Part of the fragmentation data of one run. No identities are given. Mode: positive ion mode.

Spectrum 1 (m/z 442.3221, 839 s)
# top, over 50%
353.248; 371.259; 389.269
# high, 20 to 50%
390.273
# mid, 5 to 20%
105.064; 107.080; 335.239; 354.247; 369.238; 372.257; 387.252; 388.253; 405.257
# low, up to 5%
91.048; 95.080; 119.080; 271.162; 308.144; 336.242; 341.232; 351.224; 367.249

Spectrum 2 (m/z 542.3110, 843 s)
# top, over 50%
120.043; 387.253
# high, 20 to 50%
351.227; 369.243
# mid, 5 to 20%
121.046; 138.055; 352.237; 370.251; 388.254; 405.256; 540.181
# low, up to 5%
305.220; 309.187; 323.233; 333.207; 389.280; 395.110; 406.151; 406.261; 508.306; 525.175; 539.354

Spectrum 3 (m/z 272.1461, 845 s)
# top, over 50%
123.090; 132.043
# high, 20 to 50%
104.047; 105.032
# mid, 5 to 20%
91.050; 106.053; 107.053; 108.070; 120.047; 124.091; 133.049; 135.090; 150.063; 254.127; 272.142
# low, up to 5%
95.063; 96.074; 109.072; 117.075; 122.086; 130.072; 151.044

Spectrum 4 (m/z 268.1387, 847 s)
# top, over 50%
103.052
# high, 20 to 50%
121.063; 131.048
# mid, 5 to 20%
91.047; 104.055
# low, up to 5%
92.049; 93.062; 94.029; 95.014; 102.045; 105.061; 110.042; 118.056; 122.073; 128.056; 132.064; 139.052; 255.037; 266.112

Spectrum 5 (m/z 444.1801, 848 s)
# top, over 50%
308.160; 444.176
# mid, 5 to 20%
98.090; 137.021; 309.161; 335.233; 341.130; 353.243; 371.257; 372.258; 389.263
# low, up to 5%
105.065; 323.236; 342.146; 354.252; 369.236; 390.266; 408.118; 425.311; 426.150; 442.169; 442.306

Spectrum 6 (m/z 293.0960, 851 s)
# top, over 50%
275.080
# mid, 5 to 20%
128.049; 129.052; 276.087
# low, up to 5%
102.045; 103.046; 105.062; 130.056; 146.031; 155.062; 274.855; 277.093

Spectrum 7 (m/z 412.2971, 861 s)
# top, over 50%
277.096
# high, 20 to 50%
105.067; 120.042; 259.087; 278.104; 337.250; 394.307
# mid, 5 to 20%
91.048; 93.063; 95.076; 107.083; 109.093; 114.089; 117.067; 121.096; 129.059; 260.090; 269.188; 319.243; 329.094; 338.259; 395.316

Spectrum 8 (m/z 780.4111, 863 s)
# top, over 50%
315.098
# high, 20 to 50%
316.101
# mid, 5 to 20%
132.043; 150.054; 297.087; 412.285; 430.294; 431.300; 448.308; 466.317
# low, up to 5%
120.040; 133.043; 251.077; 269.090; 298.093; 317.099; 319.243; 337.247; 413.292; 414.302; 449.305; 467.321

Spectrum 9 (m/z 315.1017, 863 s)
# top, over 50%
132.044
# high, 20 to 50%
104.047; 105.032
# mid, 5 to 20%
120.043; 133.049; 150.055; 251.080; 269.092; 297.095
# low, up to 5%
103.057; 106.044; 115.053; 121.051; 130.030; 252.090; 268.102; 270.095; 271.101; 298.095; 313.055

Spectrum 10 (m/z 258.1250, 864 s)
# top, over 50%
105.027; 115.050; 129.057; 198.085
# high, 20 to 50%
97.026; 112.073; 117.053; 118.058; 120.095; 125.015; 128.057; 130.052; 145.046; 182.069
# mid, 5 to 20%
92.045; 120.041; 124.079; 126.021; 146.083; 149.023; 154.109; 199.167

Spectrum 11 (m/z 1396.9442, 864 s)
# top, over 50%
430.295; 448.303; 466.316; 931.628
# high, 20 to 50%
412.287; 431.298; 449.306; 467.321; 932.629
# mid, 5 to 20%
413.291; 468.321; 933.636
# low, up to 5%
337.254; 414.282; 432.293; 448.487; 450.299; 467.154; 469.309; 932.250; 934.628; 935.442

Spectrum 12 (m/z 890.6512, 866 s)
# top, over 50%
412.283; 413.289; 466.316; 467.318
# high, 20 to 50%
337.249; 338.257; 354.279; 414.285; 430.293; 431.294; 468.323; 483.345; 484.349; 874.626; 875.623; 876.639
# mid, 5 to 20%
319.244; 339.257; 355.276; 409.314; 432.297; 450.308

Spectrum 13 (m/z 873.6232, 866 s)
# top, over 50%
412.284; 413.290; 466.313; 467.319
# high, 20 to 50%
337.249; 338.258; 355.282; 409.318; 411.133; 430.293; 431.301; 448.299; 468.327
# mid, 5 to 20%
319.233; 354.270; 408.303; 409.164; 410.123; 414.296; 432.293; 449.302; 468.195

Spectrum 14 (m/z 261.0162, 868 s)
# top, over 50%
259.142
# mid, 5 to 20%
91.049; 97.005; 108.059; 109.008; 123.027
# low, up to 5%
99.019; 102.966; 103.057; 107.060; 111.022; 115.062; 116.062; 119.057; 120.088; 121.065; 124.030; 126.965; 133.080; 135.089; 142.054; 261.019

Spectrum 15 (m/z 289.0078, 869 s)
# top, over 50%
261.008
# high, 20 to 50%
95.080
# mid, 5 to 20%
91.043; 97.003; 105.046; 107.047; 109.099; 110.014; 111.026; 115.049; 123.032; 124.029; 125.041; 136.996; 140.980; 262.009; 263.002; 270.123; 271.149; 272.118; 287.173
# low, up to 5%
133.092

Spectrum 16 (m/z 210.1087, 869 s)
# top, over 50%
115.051
# high, 20 to 50%
116.048; 117.057
# mid, 5 to 20%
89.030; 98.054; 102.050; 103.048; 104.049; 118.061; 120.036; 128.052; 130.067; 140.053; 141.051; 142.055; 143.072
# low, up to 5%
91.047; 113.036; 129.067; 131.069; 155.062; 183.096

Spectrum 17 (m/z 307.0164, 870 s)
# top, over 50%
261.009
# mid, 5 to 20%
91.047; 97.006; 109.011; 110.017; 111.019; 123.025; 124.034; 262.009; 263.004
# low, up to 5%
98.984; 103.044; 105.069; 122.022; 125.038; 137.015; 138.018; 140.978; 227.020; 273.183; 289.102; 290.099

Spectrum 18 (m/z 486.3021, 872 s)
# top, over 50%
486.300
# mid, 5 to 20%
352.120; 370.214; 412.285; 413.287
# low, up to 5%
271.097; 294.080; 337.244; 338.260; 344.206; 345.208; 351.123; 371.229; 414.291; 430.307; 431.317; 449.299; 456.251; 467.314; 468.151; 470.264; 484.197

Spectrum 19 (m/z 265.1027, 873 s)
# top, over 50%
265.106
# high, 20 to 50%
50.985; 109.113; 117.045; 120.042; 263.143
# mid, 5 to 20%
91.044; 95.053; 96.037; 107.089; 113.092; 115.046; 116.099; 116.863; 122.059; 130.105; 133.098; 136.065; 144.061; 167.060; 206.021; 249.080

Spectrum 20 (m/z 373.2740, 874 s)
# top, over 50%
355.266; 373.269
# high, 20 to 50%
105.069; 122.057; 356.266
# mid, 5 to 20%
91.050; 107.082; 119.083; 319.249; 326.091; 337.251; 338.251; 353.236
# low, up to 5%
104.046; 117.065; 121.098; 123.063; 131.081; 281.102; 320.243; 354.247; 371.240

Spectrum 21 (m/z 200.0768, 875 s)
# top, over 50%
103.053
# high, 20 to 50%
158.050
# mid, 5 to 20%
91.048; 93.069; 100.017; 102.072; 104.078; 107.939; 110.102; 111.081; 115.081; 116.046; 117.051; 122.096; 128.055; 129.052; 131.071; 135.039; 138.068; 144.929; 170.073
# low, up to 5%
106.067

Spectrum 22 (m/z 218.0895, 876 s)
# top, over 50%
103.049; 130.063
# mid, 5 to 20%
91.046; 102.042; 104.050; 105.042; 115.048; 116.042; 120.039; 128.051; 131.075; 158.059
# low, up to 5%
92.048; 93.046; 95.011; 117.059; 119.079; 121.042; 133.103; 134.055; 135.020; 145.068

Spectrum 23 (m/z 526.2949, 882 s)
# top, over 50%
526.291
# mid, 5 to 20%
412.283; 413.284; 430.298
# low, up to 5%
107.084; 120.037; 265.103; 273.127; 279.115; 286.128; 299.130; 301.135; 314.109; 337.248; 338.257; 391.161; 392.188; 431.310; 448.307; 469.334; 478.119; 524.269

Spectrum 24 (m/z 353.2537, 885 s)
# top, over 50%
116.051; 317.090; 335.108; 337.121; 351.169
# high, 20 to 50%
106.068; 107.062; 121.067; 144.077; 267.046; 270.060; 277.089; 292.068; 303.223; 306.114; 307.109; 309.156; 315.108; 318.072; 319.113; 333.109; 336.113

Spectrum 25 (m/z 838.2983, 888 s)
# top, over 50%
601.227; 602.233
# high, 20 to 50%
603.241
# mid, 5 to 20%
334.132; 377.118; 378.114
# low, up to 5%
137.021; 265.146; 266.145; 305.081; 348.139; 359.217; 404.199; 419.198; 421.226; 447.253; 448.178; 465.184; 466.218; 506.165; 603.426; 604.232

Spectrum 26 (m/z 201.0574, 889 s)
# top, over 50%
121.073
# high, 20 to 50%
122.078
# mid, 5 to 20%
94.054; 107.061; 108.066; 123.083; 153.048
# low, up to 5%
91.045; 93.046; 95.054; 96.061; 103.047; 104.047; 105.071; 109.067; 112.051; 120.063; 126.070; 129.055; 154.050; 155.046; 201.059

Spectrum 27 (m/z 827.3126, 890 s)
# top, over 50%
621.243; 622.241; 827.312
# high, 20 to 50%
282.178; 397.124; 504.184; 505.182; 546.235; 623.243; 624.261; 711.247
# mid, 5 to 20%
265.166; 321.167; 340.062; 368.173; 398.130; 434.222; 457.194; 458.186; 710.256; 712.266; 752.312

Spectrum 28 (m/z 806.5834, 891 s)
# top, over 50%
341.246; 359.256; 412.307
# high, 20 to 50%
313.109; 323.233; 330.102; 342.258; 360.244; 413.307; 691.228; 789.533
# mid, 5 to 20%
317.114; 329.116; 370.135; 377.281; 384.148; 414.247; 421.125; 653.254; 789.305; 790.230; 791.559

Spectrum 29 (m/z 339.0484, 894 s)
# top, over 50%
116.045; 144.046; 294.119
# high, 20 to 50%
291.051; 295.130; 320.128; 321.124
# mid, 5 to 20%
115.044; 117.044; 120.040; 128.060; 145.040; 273.127; 276.075; 277.058; 277.166; 278.033; 292.114; 293.176; 322.099; 323.126; 337.164

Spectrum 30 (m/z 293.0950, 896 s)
# top, over 50%
275.077
# high, 20 to 50%
117.056; 129.052; 265.103
# mid, 5 to 20%
97.007; 102.046; 103.018; 105.036; 116.041; 118.062; 128.038; 130.029; 142.052; 144.043; 148.039; 247.069; 248.073; 274.109; 276.096; 277.099; 291.235
# low, up to 5%
249.810

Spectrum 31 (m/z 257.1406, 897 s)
# top, over 50%
121.074
# high, 20 to 50%
91.049
# mid, 5 to 20%
94.057; 104.046; 120.063; 122.075; 139.085
# low, up to 5%
92.060; 93.047; 100.083; 102.093; 105.071; 106.083; 107.081; 109.065; 110.085; 111.053; 119.060; 123.075; 135.083; 155.103; 182.967

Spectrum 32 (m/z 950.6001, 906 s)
# top, over 50%
544.326; 545.329
# high, 20 to 50%
120.043; 546.334
# mid, 5 to 20%
138.056; 353.249; 354.251; 371.254; 372.259; 389.271; 390.274; 407.280; 408.287; 409.279; 546.156; 547.193; 814.558
# low, up to 5%
121.047; 355.253; 409.106; 547.307; 815.551

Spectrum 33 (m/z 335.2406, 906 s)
# top, over 50%
317.228; 318.227
# high, 20 to 50%
107.085; 253.171; 275.168; 278.113; 279.201; 289.146; 290.086; 293.171; 297.193; 301.097; 304.094; 317.108; 319.122
# mid, 5 to 20%
117.068; 281.197; 283.074; 291.083; 294.087; 299.198; 333.197

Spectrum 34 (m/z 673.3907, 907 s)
# top, over 50%
267.114
# high, 20 to 50%
249.104; 268.115
# mid, 5 to 20%
130.065; 150.055; 250.106; 353.251; 389.270; 407.281
# low, up to 5%
104.047; 131.070; 132.042; 151.063; 269.115; 307.242; 335.236; 354.246; 371.260; 372.261; 390.275; 408.277; 673.388

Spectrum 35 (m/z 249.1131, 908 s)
# top, over 50%
104.046; 130.065
# high, 20 to 50%
103.049
# mid, 5 to 20%
91.051; 105.048; 116.049; 117.050; 118.062; 131.067
# low, up to 5%
93.051; 102.047; 106.044; 110.105; 115.058; 121.078; 128.038; 132.053; 149.108; 152.065; 191.133; 204.079; 231.142

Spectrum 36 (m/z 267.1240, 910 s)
# top, over 50%
104.047; 130.064
# mid, 5 to 20%
103.051; 105.051; 118.062; 131.067; 249.101; 250.105
# low, up to 5%
102.040; 117.055; 128.051; 132.045; 150.056; 167.077; 204.092

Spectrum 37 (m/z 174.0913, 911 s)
# top, over 50%
91.051; 102.041; 130.058
# high, 20 to 50%
89.030; 103.002; 115.061; 116.074; 131.061; 132.094; 144.086
# mid, 5 to 20%
91.000; 104.040; 117.048; 126.878

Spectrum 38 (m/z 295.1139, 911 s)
# top, over 50%
103.049; 130.065
# high, 20 to 50%
120.044
# mid, 5 to 20%
93.041; 99.033; 101.050; 102.047; 104.063; 108.082; 109.094; 117.064; 131.067; 134.102; 136.068; 174.093; 255.063; 259.120; 275.084; 277.097; 278.136; 279.139; 293.092

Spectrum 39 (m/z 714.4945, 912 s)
# top, over 50%
714.486
# mid, 5 to 20%
306.129; 308.111; 310.114; 311.131; 353.235; 407.281
# low, up to 5%
132.075; 267.110; 293.098; 295.109; 306.035; 307.131; 309.155; 394.320; 424.315; 437.135; 439.102; 576.166; 580.163; 700.287; 712.295

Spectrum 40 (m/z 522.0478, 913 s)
# top, over 50%
357.003
# mid, 5 to 20%
253.977; 310.998; 358.005; 359.000; 385.000
# low, up to 5%
120.037; 254.979; 255.979; 281.975; 295.975; 327.974; 360.006; 385.999; 519.314; 520.313

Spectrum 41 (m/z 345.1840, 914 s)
# top, over 50%
345.189
# high, 20 to 50%
91.045; 111.083; 181.131; 265.069; 283.139; 293.055; 293.209; 298.142; 311.070; 326.160; 327.115; 343.133
# mid, 5 to 20%
92.052; 105.060; 120.040; 121.087; 127.130; 275.206; 312.102; 328.168; 329.148

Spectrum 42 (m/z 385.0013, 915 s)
# top, over 50%
351.229; 369.243
# mid, 5 to 20%
105.066; 119.080; 120.044; 323.237; 333.221; 357.011
# low, up to 5%
106.083; 145.114; 263.164; 271.175; 273.172; 275.168; 281.190; 305.222; 311.209; 340.134; 341.244; 366.196; 370.255; 383.226

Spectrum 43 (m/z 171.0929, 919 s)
# top, over 50%
103.050; 104.045
# high, 20 to 50%
102.045; 115.049
# mid, 5 to 20%
91.049; 93.048; 94.043; 105.064; 111.044; 116.052; 126.027; 130.057; 171.090
# low, up to 5%
89.031; 102.139; 102.941; 104.127; 106.947; 109.052; 114.919; 122.064; 156.917

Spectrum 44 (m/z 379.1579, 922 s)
# top, over 50%
319.107
# high, 20 to 50%
301.095
# mid, 5 to 20%
103.049; 120.077; 273.103; 278.103; 284.095; 286.076; 300.091; 302.099; 320.112; 337.121
# low, up to 5%
91.051; 256.102; 258.086; 271.086; 272.090; 285.100; 336.116; 338.116; 361.122; 363.118

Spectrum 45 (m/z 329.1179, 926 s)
# top, over 50%
146.060
# high, 20 to 50%
105.032; 118.061
# mid, 5 to 20%
91.048; 104.049; 117.054; 120.049; 147.064; 164.076; 283.107
# low, up to 5%
94.057; 106.041; 119.068; 128.044; 165.078; 265.096; 275.080; 277.208; 284.114; 296.098; 313.095; 314.095

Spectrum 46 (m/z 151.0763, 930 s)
# top, over 50%
91.046
# high, 20 to 50%
119.047
# mid, 5 to 20%
89.048; 90.950; 92.039; 93.055; 103.048; 107.043
# low, up to 5%
104.902

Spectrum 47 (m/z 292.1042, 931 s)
# top, over 50%
105.034; 130.058; 274.085; 275.093; 277.105
# high, 20 to 50%
89.028; 91.048; 103.046; 106.046; 111.080; 115.066; 116.048; 117.076; 142.077; 170.065; 217.101; 256.142; 262.089; 273.165; 274.182; 277.220; 290.274

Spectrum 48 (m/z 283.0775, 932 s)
# top, over 50%
263.077
# high, 20 to 50%
264.085
# mid, 5 to 20%
91.048; 103.048; 108.047; 109.096; 116.040; 117.082; 118.059; 120.039; 130.068; 133.074; 144.082; 146.031; 164.025; 266.142; 267.109; 268.103; 281.178
# low, up to 5%
104.060; 109.016; 133.020

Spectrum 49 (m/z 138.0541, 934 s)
# top, over 50%
120.041
# high, 20 to 50%
92.041
# mid, 5 to 20%
65.035; 91.046; 98.086; 110.064; 121.039
# low, up to 5%
46.917

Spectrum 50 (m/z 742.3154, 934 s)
# top, over 50%
418.195
# high, 20 to 50%
419.199; 742.307
# mid, 5 to 20%
282.178
# low, up to 5%
106.025; 124.041; 129.137; 137.022; 194.094; 265.152; 283.182; 323.168; 325.114; 420.204; 619.279

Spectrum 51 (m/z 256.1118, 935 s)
# top, over 50%
91.048; 120.042
# mid, 5 to 20%
92.048; 121.046
# low, up to 5%
138.057

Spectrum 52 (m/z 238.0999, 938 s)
# top, over 50%
91.048
# high, 20 to 50%
119.053
# mid, 5 to 20%
92.061; 93.055; 96.030; 97.068; 103.053; 105.059; 106.055; 108.038; 116.056; 117.049; 118.841; 124.037; 128.048; 132.082; 134.071; 146.059; 160.115
# low, up to 5%
90.987; 107.056; 108.854

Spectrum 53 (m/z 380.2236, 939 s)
# top, over 50%
380.221
# mid, 5 to 20%
105.065; 120.043; 315.083; 361.122; 362.228; 363.138
# low, up to 5%
91.050; 95.089; 97.004; 144.045; 271.074; 300.085; 301.107; 319.104; 329.085; 333.124; 334.126; 351.148; 362.082; 364.192; 378.177

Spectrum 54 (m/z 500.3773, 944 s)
# top, over 50%
278.103; 363.132; 364.117; 471.145; 498.236
# high, 20 to 50%
117.082; 120.045; 293.085; 308.122; 337.098; 347.099; 362.149; 365.124; 367.248; 382.359; 411.130; 481.177; 482.147; 482.261; 483.338; 484.136; 498.364

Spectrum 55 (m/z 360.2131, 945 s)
# top, over 50%
120.076; 314.136; 315.149; 342.196; 358.234
# high, 20 to 50%
103.047; 105.029; 309.211; 343.212
# mid, 5 to 20%
95.041; 107.043; 128.051; 257.107; 264.210; 287.164; 303.107; 305.230; 313.087; 316.137; 340.103; 341.233; 343.103

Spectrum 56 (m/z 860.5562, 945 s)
# top, over 50%
305.020; 313.262; 358.128; 367.145; 376.208; 407.137; 416.091; 424.116; 425.194; 428.248; 433.154; 448.304; 449.320; 456.159; 456.321; 480.182; 492.159; 511.129; 537.496; 559.245; 568.214; 860.566

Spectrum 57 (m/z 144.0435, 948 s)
# top, over 50%
112.016
# high, 20 to 50%
113.032; 115.017
# mid, 5 to 20%
97.998; 114.078; 116.044

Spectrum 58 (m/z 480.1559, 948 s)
# top, over 50%
319.109; 426.299
# high, 20 to 50%
320.113; 337.251; 427.303
# mid, 5 to 20%
116.049; 144.050; 265.090; 319.228; 321.114; 335.244; 338.261; 360.237; 409.253; 444.317; 445.292; 478.187
# low, up to 5%
103.053; 107.080; 132.044; 339.246; 411.268

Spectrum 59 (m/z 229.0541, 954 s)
# top, over 50%
116.047
# high, 20 to 50%
89.034; 144.045
# mid, 5 to 20%
115.048; 117.041; 128.052; 129.070; 167.075
# low, up to 5%
86.000; 94.059; 95.078; 107.063; 111.980; 118.057; 129.994; 132.049; 133.089; 134.062; 139.053; 140.056; 141.053; 154.065

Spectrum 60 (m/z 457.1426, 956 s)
# top, over 50%
319.108; 385.309
# high, 20 to 50%
121.027; 337.120; 386.310; 403.317
# mid, 5 to 20%
273.107; 301.100; 320.111; 323.269; 349.294; 367.295; 404.326; 421.287
# low, up to 5%
107.084; 119.083; 120.074; 338.124; 368.301; 387.310; 455.172; 457.149

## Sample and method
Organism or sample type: Bacillus velezensis
Acquired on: micrOTOF-Q II
Study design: Marine bacterial isolates were grown in A1 liquid medium and extracted with ethyl acetate for molecular networking. The runs cover different isolates plus a medium control.
Preparation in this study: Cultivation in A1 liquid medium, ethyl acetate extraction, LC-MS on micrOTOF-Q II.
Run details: medium: A1 liquid medium; extract: ethyl acetate; material: culture extract
Dataset: Dataset Creation from GNPS Molcular Networking - LOTE03
Repository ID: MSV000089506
